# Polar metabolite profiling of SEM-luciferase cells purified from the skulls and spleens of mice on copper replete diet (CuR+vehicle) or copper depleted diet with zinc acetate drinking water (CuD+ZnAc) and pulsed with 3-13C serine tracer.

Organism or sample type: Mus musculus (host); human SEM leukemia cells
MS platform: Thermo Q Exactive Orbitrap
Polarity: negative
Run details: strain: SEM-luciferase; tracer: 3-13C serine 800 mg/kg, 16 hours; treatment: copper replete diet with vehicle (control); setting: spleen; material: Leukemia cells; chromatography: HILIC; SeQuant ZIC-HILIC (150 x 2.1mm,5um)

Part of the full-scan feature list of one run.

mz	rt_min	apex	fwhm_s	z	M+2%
183.971	15.20	7.5e4	15	-	-
238.892	15.20	6.8e4	34	-	-
428.952	15.20	6.0e4	14	-	-
219.051	15.20	6.0e4	8	-	-
366.972	15.22	2.5e5	21	-	-
275.980	15.22	6.8e4	12	-	-
184.968	15.22	6.8e4	19	-	-
103.999	15.22	6.5e4	32	-	-
125.900	15.24	2.1e5	25	-	-
313.879	15.24	2.0e5	31	-	-
427.960	15.24	1.2e5	18	-	-
215.978	15.26	3.2e5	27	-	-
269.249	15.26	8.8e4	48	-	-
193.036	15.26	6.4e4	21	-	-
410.984	15.28	1.2e5	20	-	-
170.046	15.28	7.9e4	225	-	-
260.993	15.28	6.5e4	20	-	-
168.984	15.30	1.8e5	19	-	-
212.974	15.30	1.3e5	22	-	-
432.943	15.30	1.2e5	18	-	-
220.147	15.30	8.0e4	60	-	-
426.956	15.32	7.3e5	18	-	-
167.976	15.32	1.3e5	21	-	-
322.981	15.34	2.0e5	22	-	-
216.982	15.34	8.2e4	26	-	-
167.994	15.34	6.8e4	84	-	-
235.171	15.34	6.0e4	39	-	-
127.004	15.36	1.5e6	9	-	-
80.965	15.36	1.4e6	9	-	-
141.031	15.36	7.2e4	61	-	-
226.000	15.36	6.6e4	44	-	-
130.015	15.36	6.6e4	55	-	-
182.046	15.38	7.1e4	48	-	-
194.940	15.40	7.6e4	22	-	-
247.036	15.42	6.5e4	11	-	-
148.994	15.42	6.3e4	20	-	-
112.988	15.44	4.4e5	12	-	-
160.026	15.44	8.9e4	87	-	-
80.965	15.46	1.4e6	8	-	-
130.999	15.46	8.2e4	12	-	-
